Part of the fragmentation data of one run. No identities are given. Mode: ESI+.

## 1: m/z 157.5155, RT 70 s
≤ 10 % at m/z 91.983 107.997 116.977 133.029 134.975 138.995.
10–50 % at m/z 97.994 98.991 115.964 117.005 119.999 125.010 133.978 137.001 147.002.
> 50 % at m/z 106.999 116.004 146.006.

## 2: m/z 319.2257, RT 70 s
≤ 10 % at m/z 144.989 165.023 181.009 197.052 226.963 240.111 241.989 242.978 257.018 259.994 261.991 299.249 313.204 319.224.
10–50 % at m/z 134.979 180.982.
> 50 % at m/z 162.973 240.986.

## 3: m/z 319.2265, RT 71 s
≤ 10 % at m/z 97.992 163.973 166.998 167.155 174.877 178.948 198.993 204.005 243.988 263.937 293.118 317.239.
10–50 % at m/z 164.969 180.983 242.985 258.996.
> 50 % at m/z 162.973 240.988.

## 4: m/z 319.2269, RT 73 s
≤ 10 % at m/z 136.995 146.003 162.002 162.875 163.966 164.971 198.999 203.997 208.944 241.993 242.982 258.991 260.005 282.015 283.139.
10–50 % at m/z 180.984 240.988.
> 50 % at m/z 162.973.

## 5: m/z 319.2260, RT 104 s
≤ 10 % at m/z 106.998 143.088 148.003 163.974 164.977 172.116 216.886 222.016 241.990 243.003 257.932 258.990 281.136 298.877.
10–50 % at m/z 180.985 240.987 319.226.
> 50 % at m/z 162.974.

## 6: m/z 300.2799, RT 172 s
≤ 10 % at m/z 140.145 162.970 171.125 200.853 207.178 215.985 219.099 220.879 238.993 239.238 257.243 259.254 261.788 263.723 264.232 290.890 291.763.
> 50 % at m/z 300.277.

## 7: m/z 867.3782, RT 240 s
≤ 10 % at m/z 135.001 193.204 243.084 311.252 454.266 455.808 456.169 456.203 457.183 602.885 692.711 697.018 774.184 804.033 810.355.
10–50 % at m/z 454.171 455.166.
> 50 % at m/z 453.167.

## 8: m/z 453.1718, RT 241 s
≤ 10 % at m/z 110.976 115.994 228.947 292.944 300.855 312.894 317.917 331.980 341.229 347.111 372.888 373.201 388.890 397.192 413.941 418.420 442.998.
> 50 % at m/z 453.167.

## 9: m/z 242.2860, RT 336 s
≤ 10 % at m/z 105.040 139.109 141.161 184.172 204.002 225.957 227.032 228.050.
10–50 % at m/z 171.122.
> 50 % at m/z 242.283.

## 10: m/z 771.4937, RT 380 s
≤ 10 % at m/z 216.093 301.146 301.211 303.260 370.884 442.307 517.966 573.420 686.387 691.852 708.685 708.754 714.791 726.867 731.748 767.537 768.518.
> 50 % at m/z 771.488.

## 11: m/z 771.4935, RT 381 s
≤ 10 % at m/z 226.949 350.896 352.900 405.049 405.089 414.270 511.883 516.288 598.895 622.835 634.858 659.858 661.259 662.749 673.202 717.406 718.660.
> 50 % at m/z 771.487.

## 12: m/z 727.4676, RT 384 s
≤ 10 % at m/z 226.949 259.106 264.931 301.308 324.875 346.374 385.171 580.764 590.982 603.756 624.276 638.861 641.278 656.187 662.719 664.067 725.538.
> 50 % at m/z 727.459.

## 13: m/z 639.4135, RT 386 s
≤ 10 % at m/z 185.078 187.093 199.114 200.104 243.124 259.122 309.986 349.864 421.246 441.789 524.774 525.427 526.837 535.705 562.789 563.786 619.427.
> 50 % at m/z 639.406.

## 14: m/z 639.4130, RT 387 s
≤ 10 % at m/z 112.048 158.959 171.070 200.095 243.118 289.920 304.863 317.108 335.234 375.194 501.209 528.305 528.817 553.294 567.317 570.089 637.820.
> 50 % at m/z 639.408.

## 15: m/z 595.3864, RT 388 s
≤ 10 % at m/z 167.054 172.066 227.120 242.938 243.118 313.278 372.965 391.824 392.478 469.231 484.805 502.926 503.810 509.276 519.277 535.069 576.512.
> 50 % at m/z 595.382.

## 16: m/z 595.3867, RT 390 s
≤ 10 % at m/z 171.066 200.103 226.943 244.128 288.928 311.930 313.275 319.882 326.890 337.292 339.276 422.882 480.926 488.828 489.964 503.149 509.272.
> 50 % at m/z 595.381.

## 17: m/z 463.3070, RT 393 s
≤ 10 % at m/z 109.097 128.956 135.055 156.067 171.066 188.101 226.955 299.904 313.207 329.230 337.167 341.233 385.171 385.307 386.406 442.207 460.776.
> 50 % at m/z 463.303.

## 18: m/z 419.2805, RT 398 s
≤ 10 % at m/z 134.023 136.972 155.068 179.070 205.061 232.942 247.244 292.127 293.130 297.056 308.907 319.174 319.218 359.214 364.857 397.267 412.986.
> 50 % at m/z 419.277.

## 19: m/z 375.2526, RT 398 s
≤ 10 % at m/z 140.918 156.106 185.007 218.887 220.102 249.106 276.940 289.141 295.190 313.200 373.203 373.260.
> 50 % at m/z 375.251.

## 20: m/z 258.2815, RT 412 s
≤ 10 % at m/z 122.946 131.001 140.916 158.967 170.041 189.164 194.099 214.994 231.193 236.945 237.957 245.969 256.269.
10–50 % at m/z 220.211 224.094 228.053 256.300.
> 50 % at m/z 258.281.

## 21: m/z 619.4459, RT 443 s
≤ 10 % at m/z 233.079 292.893 320.224 353.877 395.266 437.840 523.808 539.872 552.192 566.771 576.832 579.052 616.759.
10–50 % at m/z 234.110 277.139 603.017.
> 50 % at m/z 619.438.

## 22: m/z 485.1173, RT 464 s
≤ 10 % at m/z 130.039 189.090 238.869 242.922 277.079 283.172 330.907 345.355 350.888 352.901 385.471 432.529 437.174 447.449 449.072 467.787 482.302.
> 50 % at m/z 485.113.

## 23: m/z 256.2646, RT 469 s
≤ 10 % at m/z 133.079 143.102 146.108 177.911 186.932 214.000 219.202 224.079.
10–50 % at m/z 250.040.
> 50 % at m/z 256.263.

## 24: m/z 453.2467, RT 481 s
≤ 10 % at m/z 293.132 297.139 313.123 329.107 331.226 370.892 377.201 388.706 415.230 415.348 416.229 430.260 449.359 450.328.
10–50 % at m/z 375.227 390.247.
> 50 % at m/z 389.245 453.243.

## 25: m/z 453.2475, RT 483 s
≤ 10 % at m/z 181.127 194.074 199.159 235.187 247.930 297.898 354.893 357.835 373.773 375.224 376.234 391.251 397.756 397.784 430.275.
10–50 % at m/z 389.246 390.245.
> 50 % at m/z 453.243.

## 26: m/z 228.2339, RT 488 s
≤ 10 % at m/z 98.091 142.957 143.956 158.961 163.114 164.944 167.912 211.127 217.092 226.041.
10–50 % at m/z 97.970 205.141.
> 50 % at m/z 228.234.

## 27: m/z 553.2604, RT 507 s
≤ 10 % at m/z 226.951 265.959 273.138 288.924 301.139 367.179 376.911 405.193 419.067 420.185 442.316 451.297 471.216 494.790 504.091 508.969 550.341.
> 50 % at m/z 553.257.

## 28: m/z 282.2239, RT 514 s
≤ 10 % at m/z 84.946 137.128 141.126 153.129 170.093 177.161 193.174 226.157 242.244 250.154 251.209 267.917 280.173 280.202.
10–50 % at m/z 134.095 135.099 219.173.
> 50 % at m/z 282.222.

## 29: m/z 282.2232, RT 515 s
≤ 10 % at m/z 95.084 99.079 108.078 141.048 170.097 198.011 200.084 203.048 210.139 224.136 226.160 249.132 265.258 279.194 280.169 280.236.
10–50 % at m/z 134.096.
> 50 % at m/z 282.222.

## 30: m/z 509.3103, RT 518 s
≤ 10 % at m/z 219.087 226.952 241.161 291.046 306.809 342.831 347.197 370.953 375.228 399.206 447.320 447.804 453.237 481.214 507.274.
10–50 % at m/z 389.244 390.251.
> 50 % at m/z 509.306.

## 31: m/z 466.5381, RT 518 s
≤ 10 % at m/z 170.054 214.246 270.333 307.877 342.985 384.097 401.029 402.817 403.340.
10–50 % at m/z 121.101 243.289 258.885 332.960 444.181.
> 50 % at m/z 466.533.

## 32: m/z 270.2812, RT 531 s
≤ 10 % at m/z 128.954 135.113 149.073 184.886 190.000 208.004 224.908 253.131 267.881 268.308.
> 50 % at m/z 270.280.

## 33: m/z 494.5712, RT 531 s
≤ 10 % at m/z 215.894 220.931 222.984 288.919 290.982 292.913 299.190 379.256 428.981.
10–50 % at m/z 492.544.
> 50 % at m/z 494.566.

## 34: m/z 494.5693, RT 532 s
≤ 10 % at m/z 166.088 178.932 220.938 226.950 229.131 240.923 242.281 250.166 288.920 290.928 301.197 356.920 413.249 470.948 492.127 492.301 492.544.
> 50 % at m/z 494.566.

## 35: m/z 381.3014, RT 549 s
10–50 % at m/z 121.062 158.961 166.003 210.050 231.102 336.834 340.854 342.233 353.237 354.933 379.275.
> 50 % at m/z 109.109 127.113 184.891 190.981 226.948 245.154 379.213.

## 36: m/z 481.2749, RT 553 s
≤ 10 % at m/z 146.925 216.927 338.152 365.207 410.225 436.716 464.502.
10–50 % at m/z 217.080 259.927 286.252 408.197 441.298 443.275 449.274 461.319 479.522.
> 50 % at m/z 448.276 481.271.

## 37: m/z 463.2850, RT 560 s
10–50 % at m/z 135.054 195.176 225.150 270.319 292.157 330.882 335.189 365.294 386.249 396.220 405.309 429.459 432.186 432.322 447.344 458.846 461.378.
> 50 % at m/z 463.280.

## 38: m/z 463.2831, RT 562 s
> 50 % at m/z 158.965 160.986 220.953 240.271 243.944 301.177 334.167 357.146 371.099 377.228 393.023 409.238 417.261 421.128 423.275 430.781.

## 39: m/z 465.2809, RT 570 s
≤ 10 % at m/z 221.975 235.195 242.278 242.841 275.207 313.172 383.223 407.110 410.212 410.273 411.224 458.138 460.818.
10–50 % at m/z 365.214 366.206 408.207 409.210.
> 50 % at m/z 465.276.

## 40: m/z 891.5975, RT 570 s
≤ 10 % at m/z 226.950 280.895 352.904 365.248 393.244 410.221 411.207 465.392 466.534 467.273 467.567 468.278 552.472 760.724.
10–50 % at m/z 408.203 409.210 466.276.
> 50 % at m/z 465.277.

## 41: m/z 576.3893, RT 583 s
10–50 % at m/z 247.200 419.251 430.921 442.869.
> 50 % at m/z 288.909 306.884 368.985 402.301 405.197 475.286 536.013 540.839 562.458 573.394 573.434 573.904 574.396 574.449.

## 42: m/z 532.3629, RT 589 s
≤ 10 % at m/z 188.101 226.951 232.129 260.855 276.153 329.238 414.509 431.016 466.227 471.825 489.823 496.333 521.364 529.358 529.895 530.374 530.517.
> 50 % at m/z 532.356.

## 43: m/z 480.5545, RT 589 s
≤ 10 % at m/z 144.932 162.936 172.116 262.992 285.017 294.872 323.144 370.145 388.804 389.197 434.996.
> 50 % at m/z 480.548.

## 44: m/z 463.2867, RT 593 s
10–50 % at m/z 203.178 242.290 247.047 250.185 276.990 312.190 361.307 365.210 379.221 419.393 421.346 437.297 438.300 460.316 461.321 463.293.
> 50 % at m/z 419.289 420.300.

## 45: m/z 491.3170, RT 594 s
10–50 % at m/z 183.214 221.119 242.287 270.316 271.128 288.924 360.192 431.293 435.241 449.303 453.787 469.118 472.320 489.765 491.313.
> 50 % at m/z 375.227 488.335 488.831.

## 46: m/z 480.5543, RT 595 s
≤ 10 % at m/z 194.934 256.301 283.316 285.820 295.019 320.292 393.310 410.970 413.265 416.281 423.201 424.229 448.296 477.479 478.341 478.535.
10–50 % at m/z 477.319.
> 50 % at m/z 480.550.

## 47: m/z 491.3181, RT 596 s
10–50 % at m/z 117.070 135.055 158.963 200.960 230.930 318.787 352.912 353.795 363.774 381.309 431.291 433.258 447.302 448.473 489.335 489.811.
> 50 % at m/z 488.332 488.830.

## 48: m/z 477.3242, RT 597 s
10–50 % at m/z 140.960 256.304 358.268.
> 50 % at m/z 153.055 158.961 226.957 252.874 272.957 276.943 435.390 475.318 475.498.

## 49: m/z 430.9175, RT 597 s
≤ 10 % at m/z 135.048 173.091 205.032 252.868 294.923 335.095 362.924 373.206 373.268 409.273 411.854 428.235 428.421.
10–50 % at m/z 158.962 249.075 384.409 429.308.
> 50 % at m/z 226.951.

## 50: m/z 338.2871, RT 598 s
10–50 % at m/z 120.081 134.027 135.101 136.097 141.062 146.978 152.163 201.861 211.208 226.155 248.199 266.187 266.208 267.200 268.197 280.309 308.893.
> 50 % at m/z 134.096.

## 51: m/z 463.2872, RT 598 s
10–50 % at m/z 367.881 419.279.
> 50 % at m/z 200.929 226.945 242.292 254.136 354.903 394.254 396.233 409.225 409.253 418.245 420.294 441.190 460.309 460.779 461.318 461.515.

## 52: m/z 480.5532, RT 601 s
≤ 10 % at m/z 126.066 228.971 277.199 309.184 332.953 379.024 385.237 413.270 442.295 478.442.
10–50 % at m/z 242.287 303.378 439.170 477.314 478.315 478.389 478.533.
> 50 % at m/z 480.551.

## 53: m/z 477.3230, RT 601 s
≤ 10 % at m/z 171.058 242.926 279.889 285.021 406.240.
10–50 % at m/z 135.039 153.055 166.083 211.151 343.719 365.184 407.239 436.775 444.802 474.805 475.322 475.364.
> 50 % at m/z 477.317.

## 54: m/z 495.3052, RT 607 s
≤ 10 % at m/z 270.320 289.795 320.870 364.922 370.038 388.761 394.354 413.264 430.912 451.357 464.788 466.111 481.306 492.240 492.457 493.554.
10–50 % at m/z 226.951.
> 50 % at m/z 495.300.

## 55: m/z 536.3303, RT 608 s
≤ 10 % at m/z 184.891 237.985 239.239 255.973 265.276 329.248 377.217 437.162 471.376 493.322 496.058 499.362 520.525 533.351 533.809.
10–50 % at m/z 496.301 497.309.
> 50 % at m/z 495.300.

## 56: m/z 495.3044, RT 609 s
≤ 10 % at m/z 158.963 162.941 172.111 186.038 242.285 249.883 294.940 306.896 318.794 430.915 471.825 472.803 475.230 492.560 493.287 493.560.
10–50 % at m/z 226.951.
> 50 % at m/z 495.300.

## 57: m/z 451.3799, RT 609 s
≤ 10 % at m/z 161.117 244.915 259.068 288.921 295.125 300.890 301.139 312.313 332.216 363.072 385.186 406.275 414.270 430.334 448.301.
10–50 % at m/z 335.861 413.267.
> 50 % at m/z 451.376.

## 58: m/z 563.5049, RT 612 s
≤ 10 % at m/z 149.094 194.110 264.122 352.247 355.122 362.962 425.879 446.798 479.535 495.299 561.372.
10–50 % at m/z 158.965 226.951 232.132 243.165 362.925 430.911.
> 50 % at m/z 563.499.

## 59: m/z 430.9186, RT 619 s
≤ 10 % at m/z 159.972 320.872 429.360.
10–50 % at m/z 158.963 187.075 188.083 227.952 228.965 243.136 244.143 250.859 299.199 311.287 362.924 371.328 428.232 428.737.
> 50 % at m/z 226.951.

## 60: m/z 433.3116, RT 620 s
≤ 10 % at m/z 180.140 181.087 184.894 203.902 227.954 252.884 286.150 294.930 320.863 336.207 430.392 431.193.
10–50 % at m/z 158.961 391.280.
> 50 % at m/z 226.951 433.306.

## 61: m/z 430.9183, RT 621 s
≤ 10 % at m/z 159.964 171.154 188.077 189.080 226.250 252.877 265.800 309.282 344.262 362.223 385.382 429.306.
10–50 % at m/z 158.963 187.076 227.956 243.136 428.738.
> 50 % at m/z 226.953.

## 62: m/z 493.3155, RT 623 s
≤ 10 % at m/z 226.952 361.209 382.193 383.180 390.248 417.278 430.266 432.298 436.233 438.254 439.186 439.255 489.834 491.383.
10–50 % at m/z 381.184 389.244 437.249.
> 50 % at m/z 493.310.

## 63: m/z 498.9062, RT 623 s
≤ 10 % at m/z 194.024 227.954 228.958 293.316 363.924 385.179 433.308 439.270 455.287 480.346 496.308 497.315.
10–50 % at m/z 158.963 184.889 362.928 495.574 496.575.
> 50 % at m/z 226.952.

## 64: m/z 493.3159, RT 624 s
≤ 10 % at m/z 242.280 382.191 390.249 407.197 417.280 418.278 433.310 435.789 436.241 449.267 479.285.
10–50 % at m/z 381.184 389.246 432.299 437.249 438.249 448.277.
> 50 % at m/z 493.311.

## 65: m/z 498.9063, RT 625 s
≤ 10 % at m/z 159.972 220.111 265.252 313.158 496.309 497.327.
10–50 % at m/z 158.963 184.889 271.296 294.934 362.923 431.004 440.246 448.267 495.313 495.573 496.572.
> 50 % at m/z 226.951.

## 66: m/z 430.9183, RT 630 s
≤ 10 % at m/z 179.150 184.891 187.073 227.956 231.114 252.881 296.864 311.291 318.868 320.860 333.218 379.225 429.221 429.330.
10–50 % at m/z 158.964 294.936 362.923.
> 50 % at m/z 226.952.

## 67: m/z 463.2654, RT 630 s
10–50 % at m/z 158.966 226.912 226.953 242.285 294.944 339.852 368.867 378.857 393.227 420.082 453.376 460.340 460.775 461.297 461.327.
> 50 % at m/z 463.260.

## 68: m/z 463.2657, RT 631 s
≤ 10 % at m/z 158.962 205.871 242.281 292.345 325.158 328.183 347.794 373.915 393.291 418.994 419.283 425.151 447.277 460.054 461.256.
10–50 % at m/z 226.955.
> 50 % at m/z 463.261.

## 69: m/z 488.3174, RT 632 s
≤ 10 % at m/z 226.954 262.900 270.251 276.934 292.999 323.183 355.868 417.240 446.074 448.350 454.788 465.302 473.344 486.366.
10–50 % at m/z 449.296 488.320.
> 50 % at m/z 447.286 448.294.

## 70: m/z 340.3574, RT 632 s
≤ 10 % at m/z 125.132 297.980 299.066 321.311.
10–50 % at m/z 338.335.
> 50 % at m/z 340.355.

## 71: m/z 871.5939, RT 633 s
≤ 10 % at m/z 158.906 158.962 325.883 356.909 361.133 361.246 410.305 430.906 450.304 566.889 702.872 805.585 816.889 871.589.
10–50 % at m/z 226.953 362.930 448.290.
> 50 % at m/z 447.287.

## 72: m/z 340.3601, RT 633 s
≤ 10 % at m/z 190.901 213.220 245.114 296.141 299.672 301.139 302.072 321.315 338.342.
> 50 % at m/z 340.358.

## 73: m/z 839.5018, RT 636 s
≤ 10 % at m/z 146.113 167.005 321.143 341.048 498.547 567.892 685.427 821.548.
10–50 % at m/z 158.964 362.931 566.888 583.252 584.248 634.879 702.860 770.834.
> 50 % at m/z 226.952 839.491.

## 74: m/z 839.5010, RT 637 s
≤ 10 % at m/z 289.002 352.882 410.800 567.878 777.226 835.543.
10–50 % at m/z 158.963 294.942 430.911 498.908 566.891 583.247 584.248 634.870 702.864 837.543.
> 50 % at m/z 226.951 839.491.

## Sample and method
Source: Cyanobacteria
Acquired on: maXis
Preparation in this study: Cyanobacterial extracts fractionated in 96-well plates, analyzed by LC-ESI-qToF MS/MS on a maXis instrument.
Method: LC-ESI-qToF MS/MS, maXis
Title: Cyanobacteria
Accession: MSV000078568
